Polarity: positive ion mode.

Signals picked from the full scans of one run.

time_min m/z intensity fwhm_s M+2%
0.95 541.133 4.1e1 3 -
0.96 739.158 7.9e1 3 -
0.96 381.647 6.8e1 3 -
0.96 185.008 6.5e1 3 -
0.96 776.118 4.5e1 4 -
0.96 806.181 3.2e1 3 -
0.96 1141.242 3.1e1 3 -
0.96 314.975 3.1e1 3 -
0.96 1201.245 7.5e1 3 -
0.97 805.189 6.0e1 7 -
0.97 241.155 4.5e1 3 -
0.97 1241.184 3.2e1 3 -
0.98 569.119 6.0e1 2 -
0.98 143.035 2.8e1 4 -
0.99 1101.094 3.8e1 2 -
0.99 174.892 3.3e1 5 -
0.99 518.014 2.9e1 7 -
0.99 125.027 2.4e1 2 -
0.99 113.024 2.3e1 3 -
1.00 565.054 4.1e1 3 -
1.00 843.146 3.8e1 8 -
1.00 652.932 2.0e1 3 -
1.01 1065.331 2.0e1 4 -
1.01 455.010 3.7e1 6 -
1.01 509.033 2.2e1 7 -
1.02 463.064 5.0e1 9 43
1.03 261.041 5.5e1 5 -
1.04 805.176 4.0e1 6 -
1.04 476.159 3.7e1 7 -
1.04 455.000 2.7e1 5 -
1.05 490.181 6.4e1 7 -
1.05 837.135 3.9e1 6 -
1.06 738.162 4.0e1 3 -
1.06 455.098 3.1e1 3 -
1.07 396.033 6.2e1 10 -
1.07 261.047 4.8e1 5 -
1.07 495.015 4.2e1 9 -
1.07 127.037 4.1e1 6 -
1.08 305.998 2.4e1 4 -
1.11 265.019 4.4e1 6 -
1.12 230.994 3.4e1 5 -
1.13 157.013 3.5e1 12 -
1.16 261.056 3.1e1 4 -
1.17 169.016 2.2e1 4 -
1.18 189.038 2.5e1 4 -
1.18 305.138 2.0e1 5 -
1.19 165.057 3.8e1 7 -
1.21 230.989 4.1e1 5 -
1.22 543.129 6.1e1 5 -
1.22 134.043 2.3e1 6 -
1.23 150.061 2.2e1 3 -
1.23 325.042 4.3e1 3 -
1.23 147.076 4.1e1 16 -
1.23 396.030 3.7e1 4 -
1.25 215.017 3.1e1 5 -
1.25 102.053 2.2e1 7 -
1.26 383.080 6.3e1 5 -
1.28 382.078 8.0e1 7 -
1.29 275.991 3.5e1 11 -
1.31 514.129 4.9e1 4 -
1.31 460.198 4.4e1 5 -
1.32 152.058 4.7e1 4 -
1.32 101.023 2.1e1 8 -
1.33 217.130 7.6e1 2 -
1.33 219.102 5.9e1 3 -
1.33 112.052 3.5e1 2 -
1.33 338.097 2.8e1 4 -
1.34 261.056 8.5e1 5 -
1.34 146.094 8.1e1 2 -
1.34 136.061 7.6e1 3 -
1.34 365.102 6.3e1 12 -
1.34 350.076 3.8e1 4 -
1.34 695.131 3.7e1 3 -
1.34 189.041 3.1e1 15 -
1.34 124.040 5.7e1 3 -
1.34 129.018 5.3e1 12 -
1.34 451.039 2.6e1 6 -
1.35 364.067 7.7e1 3 -
1.35 230.995 3.9e1 5 -
1.37 141.960 2.1e1 10 -
1.40 435.958 2.0e1 3 -
1.40 175.025 3.6e1 2 -
1.41 261.059 4.9e1 7 -
1.41 383.075 2.8e1 5 -
1.43 104.052 3.4e1 8 -
1.43 134.040 2.0e1 12 -
1.44 401.946 2.4e1 3 -
1.45 148.058 4.6e1 7 -
1.45 465.990 2.1e1 4 -
1.45 419.958 3.6e1 8 -
1.45 431.964 2.7e1 3 -
1.45 308.095 2.3e1 6 -
1.49 228.045 3.9e1 5 -
1.49 443.956 2.6e1 2 -
1.50 113.023 8.6e1 4 -
1.50 449.973 8.5e1 4 -
1.50 125.023 7.5e1 3 -
1.50 141.019 7.1e1 4 -
1.50 222.061 5.2e1 4 -
1.50 123.006 3.0e1 5 -
